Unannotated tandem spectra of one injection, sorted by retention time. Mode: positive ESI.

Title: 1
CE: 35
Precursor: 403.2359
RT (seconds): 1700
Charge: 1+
m/z (Th)|intensity
195.0533|100
196.1359|73
132.9622|3
357.9980|2
134.0489|2
$$$$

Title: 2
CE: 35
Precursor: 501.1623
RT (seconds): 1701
m/z (Th)|intensity
339.2009|100
483.3838|68
470.8567|49
163.0752|48
325.1373|41
455.7173|35
491.7969|33
460.0761|31
321.0446|30
395.9146|27
487.5422|27
435.3512|27
441.6784|26
230.2545|24
177.1401|24
426.1004|23
367.7347|22
382.6885|20
465.3039|20
473.9178|20
271.8911|20
484.2547|18
303.7174|18
437.1753|18
169.8908|16
203.0898|15
404.8887|14
482.7143|14
336.3549|13
371.8709|13
369.3285|12
400.9749|11
339.9954|11
312.3891|10
452.9461|10
296.1495|9
$$$$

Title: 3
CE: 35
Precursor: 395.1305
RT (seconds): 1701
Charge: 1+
m/z (Th)|intensity
266.9897|100
234.1554|41
378.2884|41
264.9037|28
386.9097|25
379.2089|21
320.9648|15
248.0887|14
232.1354|14
266.1538|13
306.1237|12
250.0747|10
336.7803|9
249.0397|9
307.9841|8
259.0998|7
228.9189|5
198.0696|5
325.3767|5
316.7441|5
200.2144|5
245.3071|4
330.2841|4
278.0240|3
231.0617|3
274.1078|3
302.8171|3
129.9874|3
150.9263|3
366.0127|2
161.9735|2
262.0894|2
298.1758|2
$$$$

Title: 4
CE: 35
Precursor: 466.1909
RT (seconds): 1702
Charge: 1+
m/z (Th)|intensity
448.2968|100
318.9565|67
391.0919|66
304.1583|50
305.1198|37
336.9410|32
430.9054|25
369.7310|24
283.2517|22
269.0286|20
301.1880|17
311.1946|15
334.6704|14
442.2242|13
154.8531|12
268.2996|12
430.0128|12
251.1920|10
348.0432|10
418.4553|10
422.3758|9
285.9915|8
371.0846|8
338.0419|8
171.0606|8
406.3291|7
143.0954|7
379.3394|7
290.9784|7
210.8802|7
287.0367|6
305.7642|5
392.6608|5
316.2796|5
161.1227|5
371.8387|5
$$$$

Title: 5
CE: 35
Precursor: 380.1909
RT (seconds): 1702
m/z (Th)|intensity
218.0908|100
217.1105|92
251.1495|42
234.0556|18
219.1620|9
362.0911|5
$$$$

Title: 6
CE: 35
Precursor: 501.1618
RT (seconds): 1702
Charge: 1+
m/z (Th)|intensity
458.0120|100
483.1258|91
474.5675|87
321.1151|71
383.0705|69
162.9789|58
339.2889|45
325.1338|41
456.1024|32
483.9359|30
403.0817|28
458.6802|25
303.1916|21
492.3945|21
402.3234|21
465.1064|20
426.2187|18
439.0551|17
206.1097|17
453.8483|16
371.2899|16
490.2647|15
304.0474|15
426.9015|15
299.0926|13
397.0113|12
334.3193|12
391.7682|11
375.8955|11
329.2803|10
400.9852|10
276.9343|9
468.9478|9
214.2068|8
346.3126|8
372.0572|8
$$$$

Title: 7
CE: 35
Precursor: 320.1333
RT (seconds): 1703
m/z (Th)|intensity
158.0570|100
260.9590|38
141.0789|33
302.0285|33
200.0274|26
302.9806|18
139.9956|17
284.0764|8
266.1044|8
267.0035|6
311.0818|5
224.0808|4
202.0114|4
108.9858|3
181.8426|3
180.0564|3
$$$$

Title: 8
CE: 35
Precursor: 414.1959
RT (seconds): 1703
m/z (Th)|intensity
135.9560|100
396.1837|93
379.1264|69
252.0670|69
361.2834|52
396.8886|50
234.9568|38
373.0216|36
165.0260|30
238.0825|29
285.1896|28
310.2097|26
293.1830|25
159.0654|24
295.1781|22
370.2178|19
164.1144|19
339.8943|17
383.9017|16
229.2578|15
395.3358|14
301.1958|14
192.8966|14
387.1550|13
358.8857|13
186.0502|13
146.8550|12
237.2044|11
275.2786|10
378.2304|10
214.2308|9
298.2002|9
354.0721|9
325.3625|8
233.1856|8
215.7634|7
$$$$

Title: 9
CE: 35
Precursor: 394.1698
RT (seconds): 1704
m/z (Th)|intensity
265.1383|100
231.0660|16
232.0229|10
230.0110|9
247.2429|8
248.0054|7
319.0161|7
336.1808|6
376.1921|4
161.9978|3
335.3456|3
$$$$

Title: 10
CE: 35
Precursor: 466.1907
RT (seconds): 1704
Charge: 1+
m/z (Th)|intensity
391.0943|100
304.0421|70
448.2258|59
319.0591|55
430.4870|27
337.1249|25
449.4309|22
413.1180|21
261.0047|17
305.0738|16
330.2260|15
286.1187|14
380.0353|14
327.2786|14
378.3853|11
426.6687|11
362.8261|11
181.0045|10
400.2247|9
231.1880|9
333.8311|8
341.2838|8
372.9861|8
137.0476|8
287.1731|7
335.4051|7
296.7249|7
403.4924|7
395.2879|7
346.0657|6
290.1198|6
437.0935|6
366.0852|6
289.2783|6
434.3468|6
322.2889|6
$$$$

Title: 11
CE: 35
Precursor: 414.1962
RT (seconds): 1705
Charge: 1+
m/z (Th)|intensity
396.1741|100
136.0153|64
252.2151|50
396.8856|49
298.3376|29
163.9605|21
282.1615|20
379.1734|17
373.1441|17
404.6875|15
264.7081|14
164.9707|14
234.2578|12
324.9691|12
263.8973|12
258.2555|11
209.0767|10
390.7383|10
378.0782|9
347.7404|9
266.9107|9
270.0390|8
128.9489|7
343.3271|7
301.2893|7
132.0490|6
187.1630|6
288.7252|6
326.0790|5
189.0103|5
394.1976|5
275.3387|5
295.1741|5
211.2318|4
177.9453|4
355.3989|4
$$$$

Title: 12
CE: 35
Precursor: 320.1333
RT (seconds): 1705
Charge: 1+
m/z (Th)|intensity
158.0526|100
302.0995|51
260.8886|41
140.9738|34
139.9810|20
302.9823|14
200.0831|14
267.1338|11
224.1053|10
266.0424|9
284.1184|9
109.0381|4
260.2701|4
311.1680|3
182.1019|2
121.9648|2
285.1670|2
147.0153|2
$$$$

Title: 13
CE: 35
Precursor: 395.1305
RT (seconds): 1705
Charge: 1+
m/z (Th)|intensity
266.9886|100
378.1367|40
379.1730|22
234.0592|18
249.0545|13
250.0574|13
265.1519|12
265.9718|9
277.9705|8
358.8102|8
246.9642|8
216.1431|7
232.1248|7
267.9683|6
337.3215|6
148.1597|5
230.9915|4
322.1606|4
263.2950|3
199.2290|3
323.8882|3
320.1470|3
306.0189|3
360.3377|3
271.2184|3
352.2552|3
219.8211|3
170.9983|2
368.2196|2
189.0384|2
$$$$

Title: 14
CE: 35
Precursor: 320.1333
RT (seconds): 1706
m/z (Th)|intensity
157.9767|100
302.1404|39
261.0399|34
141.0060|30
139.9520|16
200.0843|16
302.9671|13
267.1027|7
224.1430|6
108.9934|5
201.9108|5
266.1172|4
284.1652|4
147.0957|4
202.8955|4
182.0146|3
260.0871|3
111.9756|3
273.9806|2
$$$$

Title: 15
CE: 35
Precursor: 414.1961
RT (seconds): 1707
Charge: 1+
m/z (Th)|intensity
396.1176|100
252.1591|34
135.9642|30
285.2481|21
378.3708|20
373.1400|17
282.1777|16
264.0311|16
217.0658|16
322.6592|15
339.8024|14
370.0448|13
238.1870|13
135.0311|11
328.2466|11
294.2376|11
265.0203|10
301.3003|10
379.1389|10
384.2913|9
270.9847|8
258.0792|8
120.0558|8
347.9788|8
159.1482|8
371.1463|8
281.2741|7
352.1714|7
327.1323|7
397.0714|5
249.9579|5
199.0980|5
286.1085|5
274.0535|5
255.2049|4
164.8456|4
$$$$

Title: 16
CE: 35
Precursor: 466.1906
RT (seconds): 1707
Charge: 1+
m/z (Th)|intensity
391.0679|100
447.8690|41
318.8489|29
457.0124|14
337.0276|13
345.0612|11
305.1913|10
448.4890|8
261.2668|8
336.2842|7
370.4164|7
311.2057|6
180.9320|5
358.9185|5
254.2864|5
287.2300|4
403.1413|4
289.9121|4
346.1489|4
332.3004|4
268.8998|4
344.1185|4
322.9800|4
430.4525|4
196.0922|3
363.1767|3
249.2624|3
333.1650|3
290.9996|3
433.9718|3
145.0749|3
317.0250|3
329.8176|3
232.8055|3
348.4046|3
327.2887|3
$$$$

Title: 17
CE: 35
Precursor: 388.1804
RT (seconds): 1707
m/z (Th)|intensity
195.0471|100
209.1053|95
370.1555|14
226.0449|8
191.1015|8
163.0794|7
290.0481|3
190.1111|3
371.1263|3
353.2513|2
$$$$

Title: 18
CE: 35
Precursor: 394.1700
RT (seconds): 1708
m/z (Th)|intensity
265.0661|100
231.0505|16
232.0389|11
248.0190|9
230.0513|5
247.1291|5
319.0478|5
336.3185|4
335.2566|4
162.0155|4
376.2531|3
$$$$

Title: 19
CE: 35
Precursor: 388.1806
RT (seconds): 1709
m/z (Th)|intensity
195.1732|100
209.1526|91
370.0921|17
226.1398|10
163.0840|6
191.0782|6
355.9950|3
370.9710|3
290.1223|2
133.0389|2
$$$$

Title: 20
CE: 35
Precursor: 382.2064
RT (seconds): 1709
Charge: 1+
m/z (Th)|intensity
365.1934|100
168.0325|46
221.1772|40
347.3893|29
167.0124|18
293.0038|17
329.1765|16
254.0364|12
336.8897|11
235.0060|10
138.1504|10
294.0981|10
338.0394|10
327.2089|10
282.7443|9
374.4157|9
326.2552|9
373.7392|8
204.0677|8
348.1787|8
239.1462|8
184.9019|8
375.3777|7
324.3060|7
277.2456|7
309.2715|7
339.0946|7
172.0157|6
235.9162|6
318.7619|6
219.7808|6
369.4148|6
253.2250|5
252.2134|5
237.1155|5
353.0522|5
$$$$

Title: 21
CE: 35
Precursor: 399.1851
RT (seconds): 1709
m/z (Th)|intensity
381.2001|100
298.1192|47
382.2757|42
237.2867|34
351.0261|26
354.3704|24
236.2062|22
267.1120|20
353.0787|18
252.2680|17
267.9394|17
295.3145|14
141.8152|14
356.9326|13
233.1818|13
333.1018|13
339.1395|12
238.1864|12
294.3290|11
367.3034|11
202.0156|11
248.0549|11
279.0999|9
182.9949|9
246.9464|9
286.2279|9
167.1277|9
190.1259|9
281.0128|8
335.1665|7
244.0424|7
340.0500|7
283.9795|7
234.1470|6
230.0811|6
384.4453|6
$$$$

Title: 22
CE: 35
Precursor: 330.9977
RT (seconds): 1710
m/z (Th)|intensity
289.8350|100
312.2424|46
313.2048|34
168.0949|27
213.0685|23
252.9338|23
295.1846|14
272.2064|14
254.9615|10
169.0362|9
284.1187|9
321.3268|7
185.0005|7
273.1674|7
314.1729|6
235.0596|6
150.0413|6
276.9920|6
216.0441|6
271.2147|6
286.2448|5
301.1602|5
182.0564|5
217.1353|5
285.1165|4
176.9066|4
287.2977|4
215.0643|4
293.9703|4
303.1909|4
165.8965|3
164.0547|3
229.2290|3
308.6891|3
270.0252|3
160.1541|3
$$$$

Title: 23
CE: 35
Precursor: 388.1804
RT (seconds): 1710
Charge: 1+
m/z (Th)|intensity
209.0945|100
195.1675|50
370.1975|11
226.2350|7
163.0403|6
191.0642|6
133.0435|2
358.2134|2
$$$$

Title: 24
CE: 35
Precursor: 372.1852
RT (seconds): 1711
m/z (Th)|intensity
210.0606|100
354.1872|18
164.0951|14
355.0936|14
335.9684|9
191.9572|9
337.1073|6
327.2757|5
124.0751|5
282.3188|4
328.1859|4
295.0865|4
340.8237|3
340.2156|3
150.0444|3
174.9425|3
326.0422|3
155.0853|3
307.6875|2
299.2102|2
$$$$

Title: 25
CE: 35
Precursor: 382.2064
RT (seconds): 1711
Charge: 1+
m/z (Th)|intensity
365.1693|100
167.9556|71
221.1260|64
336.8950|35
347.6630|26
166.9030|24
366.1109|23
185.1005|21
220.1212|21
339.3995|20
355.1452|19
292.9958|18
263.1068|17
341.6742|17
301.6841|16
373.3562|16
137.1809|16
367.2949|15
347.0001|15
186.0268|14
294.0302|14
326.6865|13
351.2403|12
221.8691|12
217.1131|11
329.1741|11
234.7514|11
291.1016|11
284.1644|10
266.9102|10
296.1703|9
377.1021|8
323.1840|8
369.2529|8
137.8272|8
264.7867|7
$$$$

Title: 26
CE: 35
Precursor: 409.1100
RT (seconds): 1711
m/z (Th)|intensity
291.0084|100
247.1401|68
400.3112|39
261.0773|39
289.9012|36
211.0872|28
391.2513|26
373.1605|15
334.2878|14
390.3607|13
228.2343|13
379.0801|9
201.0723|9
351.2373|9
245.8083|8
352.4365|8
280.2086|7
260.1864|6
370.1507|5
356.7950|5
165.9477|5
244.2330|5
365.1037|5
233.2438|4
311.1603|4
325.3175|4
363.1227|4
258.2051|4
385.7046|4
318.9437|4
336.9541|3
247.9370|3
251.1547|3
337.7563|3
252.3119|3
361.7247|3
$$$$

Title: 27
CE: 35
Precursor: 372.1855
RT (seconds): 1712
m/z (Th)|intensity
210.0759|100
354.1136|19
164.1451|7
341.0109|5
294.2574|5
362.9917|5
318.9271|4
340.1963|4
192.2052|3
344.3906|3
310.1983|2
252.1891|2
274.2858|2
297.0424|2
351.7166|2
$$$$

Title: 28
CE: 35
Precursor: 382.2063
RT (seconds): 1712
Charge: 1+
m/z (Th)|intensity
221.1893|100
365.3136|99
371.2072|49
347.0103|45
337.0643|42
343.2834|39
167.0277|35
168.1510|34
333.7796|28
292.8887|16
294.2256|16
137.0023|13
319.9692|13
144.9369|13
265.0129|13
339.1790|12
313.0182|12
368.4319|12
121.9817|11
329.3981|11
240.0404|10
347.8522|10
139.0991|9
337.9563|9
296.1454|8
166.1504|8
270.1454|7
363.8374|7
267.9828|7
254.0042|6
267.1870|6
203.0183|5
269.2100|5
150.1713|5
374.1982|5
253.0952|5
$$$$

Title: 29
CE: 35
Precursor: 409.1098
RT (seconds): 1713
m/z (Th)|intensity
291.0658|100
247.0783|73
261.2395|31
400.1574|30
290.0675|25
379.1797|22
391.3244|17
373.3445|16
228.0458|14
305.7210|12
212.9644|11
351.2200|10
262.2938|10
349.0214|9
260.1079|8
372.4346|8
165.9183|8
344.3834|8
334.3722|6
321.1954|4
243.1890|4
227.0748|4
275.2549|4
230.1888|4
304.2812|4
381.0286|4
233.1217|4
214.8592|4
177.8221|3
311.0489|3
249.2434|3
365.1643|3
389.6816|3
150.0043|3
356.3199|3
316.9930|3
$$$$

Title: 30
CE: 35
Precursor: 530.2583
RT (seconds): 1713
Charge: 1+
m/z (Th)|intensity
165.9841|100
512.2121|13
167.0684|3
293.0338|2
$$$$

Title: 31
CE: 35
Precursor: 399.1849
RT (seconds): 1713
m/z (Th)|intensity
381.0659|100
237.1981|65
236.2617|52
355.4076|35
338.9331|35
389.9088|35
385.1915|34
270.2653|25
219.2046|24
335.2455|22
295.1293|21
325.2842|21
312.2342|19
353.8599|19
284.2815|18
189.0303|17
179.0747|15
329.1736|15
307.1620|12
218.1667|12
262.7342|11
298.9681|11
268.0619|11
190.9444|11
353.0035|10
326.6818|10
382.9942|9
252.8191|9
297.9405|8
263.7744|8
234.2841|8
333.0016|8
342.2245|8
309.3132|8
326.0642|7
390.8217|7
$$$$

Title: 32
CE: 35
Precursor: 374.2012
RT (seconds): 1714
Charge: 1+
m/z (Th)|intensity
195.1306|100
356.8748|32
356.1011|8
$$$$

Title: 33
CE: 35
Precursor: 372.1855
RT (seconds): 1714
m/z (Th)|intensity
210.0231|100
354.2196|22
294.1562|8
307.8536|8
310.0526|6
174.8908|6
295.2662|5
206.2025|5
355.2406|5
336.1613|5
135.9149|5
336.9117|4
164.1715|4
327.7072|4
340.2302|4
165.1654|3
326.8768|3
270.1934|3
326.2028|2
120.1549|2
259.1132|2
204.1887|2
298.1588|2
$$$$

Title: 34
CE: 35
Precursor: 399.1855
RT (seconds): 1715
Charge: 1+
m/z (Th)|intensity
381.2344|100
270.1304|43
237.1543|38
371.7221|33
236.1109|23
219.1848|22
307.3407|19
279.0291|17
355.1159|17
172.9675|17
280.9224|16
283.8600|15
298.9991|12
312.8805|12
139.0163|11
369.0479|10
235.0109|10
194.2236|9
326.9561|9
200.9333|8
185.1071|7
390.2328|6
320.8941|6
337.0350|6
255.0615|6
250.0482|6
353.3101|5
252.1159|5
202.1381|5
363.8571|5
340.8927|5
356.0455|5
329.1335|5
268.2480|4
334.2150|4
222.9785|3
$$$$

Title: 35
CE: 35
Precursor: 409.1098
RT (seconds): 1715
m/z (Th)|intensity
247.0756|100
291.0380|93
379.0125|45
400.3540|43
290.0047|34
391.1208|32
348.9064|24
351.2161|17
261.2206|17
390.1557|13
323.3702|12
262.1432|12
373.8575|11
348.1414|11
342.7484|10
245.9455|9
277.0066|9
166.1122|8
210.9781|7
365.3006|6
372.2352|6
307.0999|6
392.3722|6
179.2048|6
263.0560|6
182.9745|5
274.0305|5
227.7439|5
381.0110|5
288.9294|5
130.0473|4
214.1310|4
201.0775|4
319.1203|4
211.9908|4
288.2384|3
$$$$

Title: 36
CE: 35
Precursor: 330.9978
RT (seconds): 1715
m/z (Th)|intensity
289.9968|100
313.0583|97
312.1823|92
213.0405|42
168.1183|36
252.9299|29
255.0098|26
277.0249|22
287.2583|16
210.9568|14
169.0944|14
272.2005|12
184.8358|11
214.1193|10
193.0662|9
235.1045|9
215.1595|9
289.3574|9
155.9783|9
265.1785|8
216.0836|8
295.1054|7
150.0052|7
260.0281|7
322.1484|7
300.8372|6
125.0625|6
294.2384|6
314.0094|6
181.9756|5
151.1315|4
266.8734|4
231.0587|4
268.1775|4
288.1531|3
165.1059|3
$$$$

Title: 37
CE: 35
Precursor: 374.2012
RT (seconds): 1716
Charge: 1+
m/z (Th)|intensity
195.0576|100
356.7565|31
$$$$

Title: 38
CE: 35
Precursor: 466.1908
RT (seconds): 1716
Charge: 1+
m/z (Th)|intensity
392.1276|100
348.9679|22
391.3809|15
449.2349|11
423.1656|8
320.0374|7
319.1438|7
431.1477|6
308.1251|4
421.0755|4
293.0335|4
331.2843|4
291.0569|4
400.9189|3
179.0233|3
338.1164|3
364.0769|3
289.2869|3
374.2319|3
270.2273|2
336.9624|2
302.2263|2
436.5196|2
380.7537|2
346.1537|2
$$$$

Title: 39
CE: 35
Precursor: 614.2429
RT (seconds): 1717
m/z (Th)|intensity
412.8168|100
596.2128|88
251.0970|69
269.1339|40
377.1661|33
305.0314|27
215.0417|25
394.9823|21
233.0652|20
173.1449|19
263.0038|17
203.0487|17
299.0673|14
340.9727|14
323.2195|13
359.1522|13
595.6104|11
412.1389|10
453.3640|9
294.6801|9
485.3732|9
252.8814|9
451.7070|9
281.0783|9
293.0848|8
273.1186|8
413.4484|8
481.7879|7
268.2628|6
311.0772|6
335.0611|6
298.1329|6
258.3167|6
420.1688|6
241.1618|5
295.2839|5
$$$$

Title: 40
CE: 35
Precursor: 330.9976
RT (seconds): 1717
m/z (Th)|intensity
289.9990|100
312.3079|96
313.0232|50
168.0224|49
213.0671|46
253.0620|31
169.1113|22
182.0612|17
254.9954|17
264.9857|15
295.1248|13
214.1364|12
198.1200|12
311.6613|11
150.1326|10
211.0167|10
235.1075|8
251.9090|8
285.2390|7
183.1583|7
294.0904|7
292.7656|7
215.0975|7
286.0804|6
277.1555|6
185.0980|5
300.1768|5
289.2862|5
117.8805|5
273.2436|5
244.9437|5
203.1313|5
272.2875|5
216.1094|5
228.1388|5
271.0679|4
$$$$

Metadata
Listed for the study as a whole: Petroselinum crispum, blank sample
Instrument: LTQ-FT (Thermo Fisher Scientific)
Run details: treatment: greenhouse grown; cultivar: Paramount; organism: Petroselinum crispum; tissue: shoot
Data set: LC-MS analysis of parsley
